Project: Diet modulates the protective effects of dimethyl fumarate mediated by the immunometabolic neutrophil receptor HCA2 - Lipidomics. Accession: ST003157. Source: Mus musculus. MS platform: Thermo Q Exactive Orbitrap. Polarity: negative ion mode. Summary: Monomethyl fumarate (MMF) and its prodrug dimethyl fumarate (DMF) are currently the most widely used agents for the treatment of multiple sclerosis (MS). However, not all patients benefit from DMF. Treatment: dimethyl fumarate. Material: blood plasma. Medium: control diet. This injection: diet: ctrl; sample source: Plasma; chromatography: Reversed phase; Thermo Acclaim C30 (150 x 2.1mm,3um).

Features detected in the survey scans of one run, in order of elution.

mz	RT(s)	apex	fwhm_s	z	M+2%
1828.038	462	1.3e5	11	1	-
1068.539	462	1.3e5	12	-	-
1099.546	462	1.3e5	12	-	-
2015.022	462	1.2e5	11	-	-
1326.472	462	1.0e5	12	-	-
1896.028	462	9.6e4	14	-	-
2597.601	462	9.3e4	25	-	-
878.588	462	7.6e4	12	-	-
1113.483	462	5.1e4	23	-	-
796.513	465	6.1e5	15	1	-
1724.108	465	5.6e5	9	-	-
1793.097	465	4.5e5	9	-	-
864.573	465	4.1e5	15	1	-
607.421	465	3.5e5	12	-	-
1860.082	465	3.4e5	9	-	-
894.586	465	3.0e5	15	1	-
867.549	465	2.0e5	12	-	-
807.503	465	1.9e5	15	1	-
814.561	465	1.7e5	12	-	-
1044.492	465	1.3e5	16	1	-
932.563	465	1.2e5	15	-	-
962.576	465	1.0e5	17	-	-
2752.560	465	8.6e4	20	-	-
1132.461	465	8.1e4	16	-	-
1853.037	465	8.1e4	14	-	-
1064.476	465	8.0e4	17	-	-
862.561	468	6.6e5	20	1	-
960.518	468	5.6e5	14	-	-
1630.105	468	2.8e5	12	1	-
1448.826	468	2.7e5	12	1	-
1698.092	468	2.2e5	15	1	-
1580.090	468	1.7e5	19	1	-
1649.079	468	1.6e5	17	-	-
1766.075	468	1.4e5	17	1	-
1834.060	468	9.3e4	17	-	-
1740.030	471	6.7e5	14	1	-
1613.059	471	6.4e5	8	1	-
1129.468	471	6.2e5	8	-	-
1731.066	471	5.9e5	11	1	-
703.540	471	5.6e5	14	1	-
1808.015	471	4.2e5	14	1	-
1800.054	471	3.6e5	14	-	-
1750.037	471	3.5e5	17	-	-
1681.048	471	3.5e5	8	1	-
771.520	471	3.0e5	14	1	-
1876.002	471	2.6e5	8	-	-
939.521	471	2.5e5	14	-	-
858.435	471	2.5e5	11	-	-
1868.040	471	2.3e5	14	-	-
1842.024	471	1.8e5	15	-	-
2691.554	471	1.4e5	20	1	-
2681.556	471	1.4e5	17	1	-
1007.510	471	1.3e5	20	-	-
2698.529	471	1.1e5	14	-	-
1843.036	473	4.9e5	17	1	52
2521.582	473	3.3e5	14	1	57
1911.024	473	3.0e5	11	1	53
1765.036	473	2.9e5	11	-	-
2615.576	473	2.1e5	20	-	-
2587.561	473	2.0e5	20	-	-
2656.545	473	2.0e5	14	1	64
2589.569	473	1.8e5	14	1	66
1979.001	473	1.7e5	20	-	-
2498.600	473	1.7e5	17	1	89
2624.573	473	1.6e5	17	1	-
2630.557	473	1.4e5	14	-	-
2664.557	473	1.3e5	14	-	-
2726.544	473	1.1e5	32	-	-
2580.583	473	9.7e4	24	-	-
2718.575	473	8.5e4	20	-	-
847.597	476	6.8e5	15	1	-
816.531	476	5.0e5	15	1	42
1632.118	476	4.9e5	17	1	-
2420.621	476	4.2e5	11	1	-
826.496	476	3.7e5	12	-	-
1700.109	476	3.4e5	11	1	-
2488.610	476	3.3e5	8	1	107
2556.593	476	2.9e5	14	1	107
712.493	476	2.8e5	12	-	-
2546.579	476	2.4e5	15	1	-
1768.090	476	2.3e5	17	1	-
1948.052	476	1.8e5	35	-	-
2549.615	476	1.6e5	17	-	-
405.189	476	1.4e5	47	-	-
938.576	476	1.3e5	15	-	-
2694.573	476	1.2e5	12	-	-
1044.539	476	1.1e5	20	-	-
2628.583	476	1.1e5	20	-	-
2654.557	476	1.0e5	29	-	-
2738.557	476	9.9e4	15	-	-
1767.039	476	9.7e4	20	-	-
2529.624	476	7.1e4	20	1	-
1733.078	479	6.5e5	17	1	55
1812.081	479	6.1e5	17	1	58
870.586	479	5.8e5	15	1	14
1801.066	479	5.7e5	12	1	47
1650.093	479	4.0e5	17	1	58
2526.635	479	3.9e5	12	-	-
1880.064	479	3.3e5	27	1	-
2447.640	479	2.9e5	12	-	-
2593.618	479	2.6e5	12	-	-
843.550	479	2.5e5	15	1	-
1869.046	479	2.4e5	30	1	82
908.563	479	2.3e5	15	-	-
2515.620	479	2.1e5	12	-	-
2651.591	479	2.0e5	20	-	-
976.551	479	1.9e5	15	-	-
2432.639	479	1.7e5	17	-	-
767.486	479	1.5e5	12	-	-
2572.599	479	1.5e5	17	-	-
2669.565	479	1.3e5	12	-	-
1937.034	479	1.3e5	31	1	-
2568.602	479	1.2e5	18	-	-
2600.598	479	1.2e5	12	1	-
1006.562	479	1.1e5	15	-	-
2636.584	479	9.3e4	24	-	-
1047.510	479	7.6e4	15	-	-
1683.065	482	5.8e5	15	1	53
1019.510	482	5.7e5	15	1	-
1751.050	482	4.8e5	20	1	51
1719.070	482	4.1e5	23	1	23
1819.037	482	3.1e5	20	1	-
752.523	482	3.0e5	12	1	-
1087.497	482	2.6e5	15	1	-
804.519	482	2.5e5	20	-	-
880.532	482	2.0e5	15	-	-
1589.065	482	1.7e5	12	-	-
1787.067	482	1.7e5	20	1	-
1822.049	482	1.1e5	12	-	-
2608.564	482	1.0e5	15	-	-
762.574	485	6.2e5	12	-	-
1037.481	485	5.6e5	15	1	20
1098.510	485	5.1e5	23	1	23
1105.468	485	3.0e5	12	1	-
1887.026	485	1.8e5	18	1	-
1234.485	485	1.6e5	20	-	-
1657.048	485	1.2e5	12	-	-
1955.009	485	1.0e5	14	1	-
1854.056	485	9.1e4	20	-	-
1779.069	485	8.0e4	20	-	-
1166.498	488	3.5e5	20	1	-
736.493	488	2.3e5	11	-	-
1173.456	488	1.9e5	12	-	-
1670.056	488	1.1e5	14	-	-
926.593	488	1.1e5	17	1	-
918.498	488	1.1e5	14	-	-
1112.526	488	7.3e4	23	-	-
995.511	491	5.0e5	13	1	-
1542.829	491	2.1e5	13	-	-
805.523	491	1.5e5	20	-	-
1602.079	491	1.1e5	20	-	-
1012.552	491	9.3e4	11	-	-
956.488	493	3.8e5	11	1	-
1063.498	493	3.2e5	13	-	-
1024.475	493	2.9e5	11	-	-
909.551	493	2.8e5	11	-	-
808.512	493	1.3e5	11	-	-
906.549	493	1.2e5	13	-	-
1807.040	493	8.2e4	11	-	-
1004.508	496	6.1e5	13	-	-
1072.495	496	4.0e5	11	1	-
860.580	496	3.2e5	11	-	-
1140.483	496	2.2e5	11	-	-
915.521	496	1.1e5	8	-	-
1625.085	496	1.0e5	11	-	-
1222.784	499	5.8e5	11	-	-
712.493	499	2.8e5	16	-	-
784.550	499	1.7e5	17	-	-
1544.091	499	1.7e5	19	-	-
1606.104	502	5.9e5	13	1	69
1632.118	502	4.7e5	25	1	-
1594.104	502	4.6e5	13	1	-
2666.628	502	1.9e5	17	-	-
1786.069	502	1.7e5	54	-	-
688.493	505	6.2e5	14	-	-
770.511	505	6.0e5	14	1	-
1518.121	505	5.2e5	14	1	-
2597.638	505	4.4e5	17	1	-
2466.685	505	4.2e5	11	-	-
602.482	505	4.1e5	19	-	-
2439.673	505	4.0e5	10	-	-
1620.121	505	3.6e5	14	-	-
1672.138	505	3.1e5	11	-	-
1149.553	505	2.1e5	20	-	-
273.748	505	1.6e5	11	-	-
1597.107	505	1.3e5	16	-	-
2495.654	507	4.8e5	17	1	50
932.564	507	4.2e5	20	1	-
2323.670	507	4.0e5	11	1	102
780.518	507	3.4e5	11	-	-
892.571	507	3.0e5	14	-	-
1568.146	507	2.6e5	11	-	-
1665.096	507	2.4e5	17	1	-
1700.138	507	2.4e5	14	-	-
737.537	507	2.1e5	14	-	-
262.192	507	1.8e5	11	-	-
2386.701	509	6.5e5	11	-	-
1689.099	509	5.4e5	20	1	63
2384.688	509	4.9e5	11	-	-
745.504	509	4.9e5	14	-	-
760.559	509	4.2e5	11	-	-
1646.094	509	2.4e5	14	-	-
980.517	509	1.5e5	23	-	-
996.490	509	1.4e5	23	-	-
2556.675	512	7.1e5	12	1	-
2453.679	512	4.9e5	14	-	-
690.507	512	4.7e5	15	-	-
867.549	512	4.6e5	23	1	20
1647.127	512	4.3e5	12	-	-
820.573	512	3.5e5	12	-	-
920.604	512	3.4e5	15	1	-
2515.712	512	2.9e5	12	-	-
908.517	512	2.2e5	23	-	-
1757.086	512	2.1e5	25	-	-
1708.154	516	7.2e5	12	1	-
1819.105	516	5.4e5	12	1	-
890.592	516	5.2e5	12	1	-
866.546	516	2.2e5	12	-	-
1715.103	516	1.8e5	23	1	-
1080.539	519	3.7e5	11	-	-
721.610	519	3.5e5	11	-	-
796.654	519	3.0e5	11	-	-
772.608	519	1.7e5	11	-	-
361.163	521	3.6e5	31	1	-
775.524	521	2.5e5	15	-	-
830.496	524	6.7e5	13	-	-
1813.083	524	3.3e5	22	-	-
2340.661	527	6.9e5	10	-	-
1411.069	527	6.2e5	14	-	-
908.563	527	4.0e5	14	-	-
1684.154	527	3.0e5	14	-	-
2381.653	527	2.8e5	14	-	-
2408.651	527	2.3e5	14	-	-
746.514	531	5.6e5	23	-	-
1599.100	531	4.3e5	14	1	-
2525.639	531	3.9e5	19	1	-
1624.137	531	3.9e5	22	1	-
2404.685	531	2.2e5	16	-	-
843.547	534	4.9e5	17	-	-
2365.675	537	6.5e5	27	1	-
848.541	537	4.3e5	31	-	-
2436.674	541	5.0e5	31	-	-
2409.657	541	4.2e5	20	-	-
1550.095	544	6.0e5	14	1	-
1604.143	544	5.1e5	14	1	-
2331.679	544	3.4e5	24	1	84
860.539	544	2.6e5	13	-	-
697.483	544	2.3e5	14	-	-
438.098	547	5.7e5	14	-	-
689.560	547	5.2e5	11	-	-
819.548	547	4.5e5	26	-	-
884.564	547	3.2e5	24	-	-
873.556	547	3.1e5	26	-	-
774.540	551	5.4e5	11	-	-
820.551	551	4.0e5	18	-	-
810.527	551	3.7e5	21	-	-
948.493	551	2.6e5	21	-	-
1667.110	551	2.5e5	11	-	-
823.535	551	2.4e5	11	-	-
872.602	555	5.7e5	20	1	-
2395.709	555	5.6e5	21	1	-
293.176	555	4.2e5	51	-	-
2453.653	555	2.2e5	17	1	-
2437.687	558	6.8e5	14	-	-
2439.694	558	6.7e5	14	1	-
600.521	558	6.0e5	10	-	-
361.163	558	5.8e5	20	1	-
1524.092	558	4.8e5	12	-	-
818.545	558	3.7e5	16	-	-
2505.671	558	3.7e5	12	1	94
2479.663	558	3.6e5	16	1	-
2280.639	558	3.4e5	14	-	-
2464.711	558	3.2e5	10	1	-
2398.725	558	2.6e5	19	-	-
828.682	558	2.3e5	16	-	-
1594.107	558	1.8e5	14	-	-
1748.124	562	5.5e5	16	1	-
1696.094	562	4.7e5	23	1	66
860.582	562	3.4e5	12	-	-
1791.102	562	3.4e5	12	-	-
2574.662	562	2.3e5	12	-	-
1716.139	562	1.4e5	12	-	-
1006.524	564	5.3e5	12	-	-
890.591	564	3.5e5	12	-	-
701.560	564	3.1e5	20	-	-
1476.857	564	2.6e5	20	1	-
1764.081	564	2.1e5	16	1	-
895.551	564	2.0e5	12	-	-
892.604	564	8.4e4	12	-	-
1691.138	567	5.1e5	9	-	-
1717.152	567	3.9e5	24	1	-
2406.712	567	2.6e5	9	-	-
807.537	570	7.0e5	31	-	-
920.565	570	5.8e5	30	1	-
782.496	570	5.6e5	11	-	-
787.575	570	5.0e5	18	-	-
1580.170	570	3.6e5	15	-	-
1674.166	570	3.5e5	21	1	-
1664.176	570	1.3e5	40	-	-
2446.722	574	5.3e5	15	1	57
2459.737	574	4.8e5	15	-	-
776.561	574	3.9e5	15	-	-
2397.716	574	3.5e5	11	-	-
2476.695	574	2.7e5	18	1	105
2503.700	574	1.6e5	18	-	-
789.575	574	1.6e5	15	-	-
2577.650	578	5.3e5	18	1	-
2659.645	578	5.0e5	21	-	-
730.541	578	4.1e5	18	1	-
2452.690	578	4.0e5	18	1	-
1761.114	578	3.7e5	18	1	105
967.552	578	3.3e5	14	-	-
2489.713	578	3.3e5	21	1	106
2530.668	578	3.2e5	15	1	51
1704.145	578	3.2e5	21	1	-
2616.672	578	2.8e5	18	-	-
2545.671	578	2.7e5	18	-	-
2554.660	578	2.3e5	18	-	-
2427.676	578	2.3e5	21	1	-
2661.652	578	2.2e5	14	-	-
1015.507	578	2.2e5	15	-	-
2680.628	578	2.0e5	18	1	-
1653.116	578	1.9e5	27	-	-
2608.658	578	1.9e5	18	-	-
2566.660	578	1.8e5	30	1	-
2626.666	578	1.6e5	24	-	-
2496.681	578	1.5e5	18	-	-
2569.679	578	1.5e5	27	-	-
2519.670	578	1.5e5	21	1	-
2514.707	578	1.3e5	18	-	-
2562.676	578	1.2e5	18	1	-
985.474	582	5.8e5	15	1	-
343.995	582	5.0e5	43	-	-
1862.074	582	5.0e5	14	1	63
1805.101	582	4.1e5	18	1	59
749.523	582	3.7e5	14	-	-
2646.636	582	2.9e5	24	1	46
2522.672	582	2.8e5	27	1	-
1720.147	582	2.8e5	18	-	-
2703.609	582	2.5e5	14	-	-
1711.099	582	2.2e5	30	1	-
1931.062	582	2.2e5	18	-	-
2589.678	582	1.6e5	17	1	97
2613.655	582	1.6e5	21	1	-
905.611	582	1.1e5	27	-	-
750.545	585	6.6e5	17	1	-
756.519	585	5.9e5	14	1	-
814.501	585	5.6e5	14	1	-
899.566	585	5.5e5	10	-	-
1089.514	585	4.8e5	21	1	-
808.512	585	3.6e5	14	1	-
1157.499	585	2.5e5	10	-	-
1873.090	585	1.9e5	13	1	68
1832.116	585	1.8e5	24	-	-
1843.123	585	1.7e5	31	-	-
2600.662	585	1.3e5	36	-	-
782.533	588	6.5e5	24	-	-
1748.109	588	5.7e5	16	1	96
1770.089	588	3.9e5	9	1	-
1683.143	588	3.4e5	20	-	-
878.554	588	2.5e5	13	-	-
1839.070	588	2.0e5	13	-	-
832.549	588	1.8e5	17	-	-
1817.108	588	1.6e5	13	1	-
2542.662	588	1.2e5	33	-	-
988.552	588	1.1e5	19	-	-
2650.649	588	1.0e5	16	-	-
1646.130	592	6.5e5	16	-	-
791.608	592	5.2e5	16	1	-
919.617	592	5.2e5	16	1	-
1657.133	592	5.0e5	16	1	42
1724.108	592	4.7e5	10	1	-
1713.112	592	4.0e5	16	1	-
1781.098	592	2.5e5	13	1	-
1692.146	592	2.2e5	13	-	-
1620.110	592	2.0e5	10	-	-
987.605	592	2.0e5	14	1	-
1793.102	592	2.0e5	16	-	-
1626.166	592	1.7e5	13	-	-
1849.088	592	1.7e5	10	1	-
946.533	592	1.3e5	14	-	-
1760.130	592	1.3e5	14	-	-
405.190	592	1.3e5	25	-	-
1886.096	592	1.1e5	16	-	-
1065.513	595	6.9e5	14	1	-
810.530	595	6.7e5	14	1	-
976.552	595	4.8e5	16	1	-
1032.539	595	4.1e5	32	1	-
1133.501	595	3.9e5	14	-	-
1044.539	595	2.8e5	14	1	-
919.511	595	1.8e5	14	-	-
1001.569	595	1.7e5	19	1	-
894.548	595	1.5e5	28	1	-
1496.884	595	1.4e5	14	-	-
966.563	595	1.3e5	28	-	-
708.547	598	4.6e5	10	-	-
832.513	598	2.1e5	13	-	-
1100.527	598	2.0e5	28	1	36
1006.524	598	1.9e5	26	1	-
888.614	598	1.6e5	12	-	-
